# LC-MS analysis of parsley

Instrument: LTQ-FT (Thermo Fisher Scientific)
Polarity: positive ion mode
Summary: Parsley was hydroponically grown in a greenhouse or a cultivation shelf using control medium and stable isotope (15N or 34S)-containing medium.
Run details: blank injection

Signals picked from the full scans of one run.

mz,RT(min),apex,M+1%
581.5900,52.55,1.6e3,-
690.6302,52.55,1.5e3,-
613.9005,52.66,2.1e3,-
526.2078,52.66,1.7e3,-
480.4483,52.66,1.5e3,-
502.2855,52.66,1.2e3,-
442.0171,52.66,1.1e3,-
409.2725,52.66,1.1e3,-
736.6840,52.66,1.1e3,-
650.0200,52.71,1.7e3,-
289.0429,52.82,2.2e3,-
224.1858,52.82,1.6e3,-
252.2170,52.82,1.1e3,-
613.9145,52.87,2.1e3,-
581.6045,52.87,1.7e3,-
552.5248,52.87,1.7e3,-
409.2814,52.87,1.2e3,-
552.5010,52.98,1.7e3,-
526.1919,52.98,1.5e3,-
581.5791,53.14,1.7e3,-
649.9958,53.14,1.5e3,-
480.4374,53.14,1.2e3,-
502.2743,53.14,1.0e3,-
613.8924,53.25,2.1e3,-
581.5851,53.25,1.9e3,-
526.1975,53.25,1.8e3,-
502.2797,53.25,1.2e3,-
409.2668,53.25,1.2e3,-
789.2879,53.25,1.1e3,-
381.0416,53.30,1.0e3,-
1381.2079,53.36,1.1e3,-
736.6686,53.36,1.1e3,-
280.2273,53.41,2.4e3,-
480.4420,53.41,1.3e3,-
581.5909,53.52,1.8e3,-
613.9128,53.63,2.0e3,-
552.5226,53.63,1.7e3,-
581.6023,53.63,1.7e3,-
526.2130,53.63,1.6e3,-
650.0240,53.63,1.5e3,-
480.4572,53.63,1.2e3,-
371.2279,53.68,1.2e3,-
552.5086,53.84,1.9e3,-
690.6311,53.84,1.7e3,-
480.4334,54.01,1.1e3,-
526.2112,54.11,1.4e3,-
480.4481,54.11,1.3e3,-
736.6859,54.11,1.1e3,-
711.5628,54.11,1.1e3,-
502.2922,54.11,1.0e3,-
649.9873,54.17,1.4e3,-
412.3658,54.17,1.0e3,-
613.8784,54.22,1.9e3,-
552.4856,54.22,1.6e3,-
251.1855,54.22,1.0e3,-
371.2276,54.44,1.1e3,-
413.2665,54.44,1.0e3,-
613.8923,54.56,2.0e3,-
581.5842,54.61,1.9e3,-
650.0039,54.61,1.6e3,-
579.4835,54.72,1.5e3,-
613.8823,54.77,2.0e3,-
581.5750,54.77,1.7e3,-
690.6154,54.77,1.7e3,-
552.4967,54.77,1.6e3,-
526.2021,54.83,1.7e3,-
503.4676,54.83,1.4e3,-
650.0106,54.83,1.4e3,-
552.5123,54.94,1.8e3,-
613.9085,54.99,2.0e3,-
690.6443,54.99,1.7e3,-
552.5170,55.15,1.6e3,-
552.5230,55.15,1.1e3,-
581.6021,55.15,1.1e3,-
613.8997,55.21,2.1e3,-
707.5678,55.21,1.7e3,-
581.5924,55.21,1.7e3,-
795.6574,55.21,9.9e2,-
526.2080,55.26,1.5e3,-
480.4520,55.26,1.2e3,-
1104.9899,55.31,9.7e2,-
526.1941,55.37,1.4e3,-
535.4574,55.37,1.3e3,-
690.6228,55.42,1.6e3,-
650.0001,55.42,1.4e3,-
480.4394,55.42,1.1e3,-
736.6633,55.42,1.0e3,-
371.2279,55.48,1.3e3,-
736.6723,55.48,1.1e3,-
581.6080,55.91,1.7e3,-
552.5238,55.91,1.5e3,-
552.5315,56.02,1.7e3,-
690.6601,56.02,1.6e3,-
736.6998,56.02,1.0e3,-
613.9361,56.12,1.5e3,-
581.6245,56.12,1.3e3,-
552.5469,56.12,1.3e3,-
199.9881,56.18,2.2e3,-
763.6300,56.23,1.9e3,-
613.9230,56.29,1.9e3,-
308.2223,56.29,1.6e3,-
526.2241,56.29,1.4e3,-
480.4654,56.29,1.0e3,-
502.3054,56.29,1.0e3,-
821.6727,56.39,1.4e3,-
308.2588,56.39,1.0e3,-
581.6086,56.56,1.7e3,-
526.2146,56.56,1.5e3,-
1381.2310,56.61,1.1e3,-
480.4584,56.77,1.3e3,-
415.3787,56.77,9.7e2,-
506.4503,56.83,1.0e3,-
613.9057,56.88,2.0e3,-
736.6857,56.88,9.9e2,-
739.5943,56.93,1.1e3,-
552.5180,56.99,1.8e3,-
650.0164,56.99,1.5e3,-
502.2887,56.99,1.1e3,-
581.5867,57.04,1.7e3,-
531.4626,57.04,1.7e3,-
207.1593,57.04,1.1e3,-
613.8929,57.09,1.9e3,-
690.6275,57.09,1.6e3,-
502.2822,57.09,1.1e3,-
502.2943,57.26,1.2e3,-
409.2789,57.26,1.1e3,-
381.0536,57.26,1.0e3,-
442.0204,57.26,1.0e3,-
613.9119,57.31,2.1e3,-
581.5972,57.31,1.8e3,-
526.2077,57.31,1.7e3,-
690.6474,57.31,1.7e3,-
690.6659,57.37,1.4e3,-
552.5358,57.37,1.3e3,-
650.0387,57.37,1.2e3,-
613.9273,57.42,1.6e3,-
581.6159,57.42,1.3e3,-
526.2255,57.42,1.2e3,-
613.8960,57.47,2.0e3,-
581.5862,57.47,1.8e3,-
650.0231,57.58,1.5e3,-
1381.2388,57.58,1.1e3,-
789.2860,57.63,1.0e3,-
367.2693,57.74,2.4e3,22
384.2960,57.74,1.2e3,-
409.2800,57.74,9.9e2,-
690.6350,57.96,1.8e3,-
442.0104,57.96,1.0e3,-
637.5259,58.07,1.5e3,34
371.2280,58.12,1.1e3,-
552.5099,58.17,1.8e3,-
526.2011,58.17,1.6e3,-
502.2793,58.17,1.1e3,-
613.8806,58.39,1.8e3,-
480.4447,58.55,1.3e3,-
1381.2025,58.55,1.1e3,-
765.6099,58.55,1.0e3,-
371.2278,58.66,1.1e3,-
409.2673,58.66,1.0e3,-
526.2046,58.77,1.6e3,-
581.6042,58.88,1.3e3,-
502.2897,58.88,9.8e2,-
384.3014,58.98,1.5e3,-
613.9086,59.09,2.0e3,-
581.5949,59.09,1.6e3,-
650.0196,59.09,1.5e3,-
613.8999,59.20,2.0e3,-
690.6367,59.25,1.7e3,-
736.6764,59.25,1.0e3,-
325.2108,59.42,2.9e3,-
413.2668,59.42,9.9e2,-
739.5947,59.47,1.0e3,-
757.5319,59.58,1.1e3,42
552.4985,59.63,1.8e3,-
526.1892,59.63,1.5e3,-
690.6141,59.69,1.7e3,-
502.2686,59.69,1.2e3,-
441.9994,59.69,1.0e3,-
409.2612,59.69,9.9e2,-
552.4907,59.74,1.8e3,-
526.1829,59.74,1.5e3,-
649.9862,59.74,1.5e3,-
480.4267,59.74,1.3e3,-
1381.1714,59.74,1.1e3,-
381.0324,59.74,1.0e3,-
409.2554,59.74,9.9e2,-
613.8804,59.90,2.1e3,-
581.5717,59.90,1.8e3,-
327.2017,59.90,1.2e3,-
502.2713,59.90,1.1e3,-
487.2979,60.01,1.0e3,-
371.2280,60.28,1.1e3,-
613.8866,60.33,2.1e3,-
581.5777,60.33,1.8e3,-
526.1912,60.33,1.7e3,-
613.9054,60.39,2.0e3,-
552.5126,60.39,1.9e3,-
690.6382,60.39,1.7e3,-
650.0091,60.39,1.6e3,-
526.2022,60.39,1.6e3,-
480.4471,60.39,1.3e3,-
381.0480,60.39,1.1e3,-
502.2859,60.39,1.1e3,-
736.6755,60.39,1.0e3,-
442.0128,60.39,9.8e2,-
395.3021,60.44,1.3e3,-
789.2923,60.44,1.1e3,-
690.6271,60.66,1.7e3,-
613.8897,60.71,1.9e3,-
581.5812,60.71,1.7e3,-
552.5049,60.71,1.6e3,-
552.5348,60.77,1.6e3,-
480.4685,60.77,1.1e3,-
613.9152,60.98,2.0e3,-
690.6527,60.98,1.8e3,-
685.4742,60.98,1.2e3,-
409.2844,60.98,9.7e2,-
823.4133,61.04,1.3e3,-
502.2980,61.09,1.1e3,-
581.6049,61.14,1.7e3,-
552.5244,61.14,1.6e3,-
526.2154,61.14,1.6e3,-
650.0272,61.14,1.5e3,-
480.4608,61.14,1.2e3,-
274.2744,61.14,1.2e3,-
409.2802,61.14,1.1e3,-
224.0119,61.14,9.9e2,-
1381.2202,61.20,1.2e3,-
613.9028,61.25,1.9e3,-
581.5904,61.25,1.7e3,-
552.5148,61.25,1.7e3,-
650.0110,61.25,1.6e3,-
526.2041,61.25,1.4e3,-
552.5317,61.41,1.3e3,-
613.8836,61.69,1.7e3,-
581.5768,61.69,1.4e3,-
649.9931,61.69,1.3e3,-
736.6379,61.75,1.1e3,-
350.2695,61.80,2.0e3,-
678.5968,61.80,1.0e3,-
442.0134,61.80,1.0e3,-
581.5974,62.02,1.4e3,-
1381.2076,62.02,1.1e3,-
271.2131,62.02,9.8e2,-
445.3178,62.07,2.0e3,-
552.5062,62.07,1.6e3,-
526.1965,62.07,1.5e3,-
473.4206,62.07,1.3e3,-
480.4500,62.18,1.3e3,-
502.2852,62.18,1.2e3,-
613.8836,62.29,2.0e3,-
690.6085,62.29,1.7e3,-
526.1880,62.29,1.6e3,-
649.9945,62.29,1.6e3,-
552.4959,62.29,1.6e3,-
480.4334,62.29,1.3e3,-
425.3115,62.50,2.1e3,-
470.2886,62.50,1.7e3,-
736.6408,62.50,1.5e3,-
1381.1375,62.50,1.1e3,-
613.8607,62.66,1.9e3,-
581.5535,62.66,1.6e3,-
690.5910,62.66,1.6e3,-
649.9689,62.66,1.4e3,-
442.3379,62.72,1.6e3,-
526.1768,62.77,1.3e3,-
350.2695,62.83,1.8e3,-
342.2543,62.83,1.1e3,-
552.4851,62.88,1.6e3,-
480.4228,62.88,1.1e3,-
445.3179,62.99,2.1e3,31
581.5656,62.99,1.8e3,-
649.9835,62.99,1.6e3,-
480.4274,62.99,1.3e3,-
502.2633,62.99,1.2e3,-
613.8884,63.20,1.9e3,-
480.4395,63.20,1.0e3,-
359.2615,63.26,1.9e3,29
342.2541,63.36,9.7e2,-
480.4458,63.42,1.1e3,-
1381.2048,63.42,1.1e3,-
552.5015,63.53,1.4e3,-
331.3212,63.53,1.1e3,-
371.2282,63.63,1.1e3,-
613.8808,63.79,2.0e3,-
690.6141,63.79,1.7e3,-
472.2505,63.79,1.7e3,-
581.5728,63.79,1.7e3,-
649.9919,63.79,1.6e3,-
526.1857,63.79,1.4e3,-
502.2700,63.79,1.2e3,-
736.6543,63.79,1.1e3,-
1381.1733,63.79,1.0e3,-
409.2588,63.79,9.9e2,-
552.4934,63.85,1.7e3,-
526.1996,63.96,1.2e3,-
690.6295,64.01,1.6e3,-
613.8903,64.23,2.0e3,-
581.5802,64.23,1.7e3,-
690.6217,64.23,1.6e3,-
526.1934,64.23,1.5e3,-
649.9985,64.23,1.5e3,-
480.4385,64.23,1.2e3,-
1381.1935,64.28,1.0e3,-
328.2751,64.39,1.1e3,-
526.1941,64.49,1.4e3,-
342.2543,64.60,1.1e3,-
480.4465,64.66,9.7e2,-
434.3048,64.71,1.2e3,-
613.9050,64.77,1.8e3,-
526.2067,64.77,1.4e3,-
502.2909,64.77,1.0e3,-
581.5962,64.82,1.6e3,-
690.6427,64.82,1.6e3,-
552.5161,64.82,1.5e3,-
409.2753,64.82,1.0e3,-
1381.2271,64.82,9.7e2,-
552.5078,64.87,1.3e3,-
552.5222,64.93,1.5e3,-
472.2506,65.03,1.8e3,-
581.5749,65.09,1.7e3,-
480.4330,65.09,1.2e3,-
502.2709,65.09,1.1e3,-
649.9922,65.14,1.4e3,-
526.1803,65.25,1.5e3,-
342.2542,65.25,1.2e3,-
1381.1644,65.25,1.0e3,-
690.5894,65.30,9.7e2,-
343.2960,65.36,3.0e3,-
552.4938,65.36,1.8e3,-
581.5554,65.41,1.3e3,-
552.4788,65.41,1.1e3,-
526.1716,65.41,9.7e2,-
789.2649,65.52,9.7e2,-
342.2542,65.63,1.2e3,34
328.2751,65.63,1.1e3,-
613.8929,65.68,1.8e3,-
526.1959,65.68,1.5e3,-
650.0056,65.68,1.4e3,-
480.4393,65.68,1.2e3,-
1381.1860,65.68,1.1e3,-
613.8726,65.79,1.8e3,-
690.6023,65.79,1.6e3,-
581.5662,65.79,1.5e3,-
649.9806,65.79,1.4e3,-
552.4882,65.79,1.4e3,-
502.2641,65.79,9.8e2,-
378.2492,65.84,1.5e3,-
344.2700,65.84,1.2e3,-
649.9944,66.11,1.4e3,-
526.1903,66.11,1.4e3,-
502.2748,66.16,9.9e2,-
613.8766,66.22,2.0e3,-
581.5687,66.22,1.8e3,-
552.4916,66.22,1.6e3,-
649.9855,66.22,1.6e3,-
344.2700,66.33,1.2e3,-
581.5882,66.43,1.7e3,-
690.6312,66.43,1.7e3,-
526.1995,66.43,1.7e3,-
480.4459,66.43,1.2e3,-
502.2835,66.43,1.1e3,-
198.1854,66.49,2.7e3,-
342.2543,66.49,1.7e3,-
552.4836,66.49,9.7e2,-
581.5989,66.70,1.8e3,-
526.2095,66.70,1.7e3,-
381.0490,66.70,9.8e2,-
287.1411,66.81,1.3e3,-
344.2700,66.92,1.3e3,-
472.2506,66.97,2.4e3,-
480.4532,66.97,1.1e3,-
342.2544,67.02,1.4e3,-
650.0063,67.08,1.5e3,-
1381.2042,67.08,1.1e3,-
613.8964,67.13,2.0e3,-
552.5053,67.13,1.8e3,-
736.6696,67.19,1.0e3,-
342.2543,67.24,1.4e3,-
229.1913,67.24,1.2e3,-
480.4397,67.24,1.2e3,-
409.2630,67.24,1.1e3,-
472.2507,67.29,2.3e3,-
613.9091,67.35,2.1e3,-
552.5194,67.35,1.8e3,-
480.4532,67.35,1.2e3,-
344.2700,67.40,1.2e3,-
357.2461,67.45,3.1e3,-
444.2893,67.56,1.7e3,-
483.3539,67.56,1.4e3,-
344.2698,67.62,1.5e3,-
526.1878,67.62,1.4e3,-
690.6121,67.62,1.3e3,-
649.9891,67.62,1.1e3,-
328.2751,67.78,1.4e3,-
371.2281,67.78,1.0e3,-
502.2895,67.83,1.1e3,-
552.5080,67.88,1.8e3,-
480.4430,67.88,1.2e3,-
502.2795,67.88,1.0e3,-
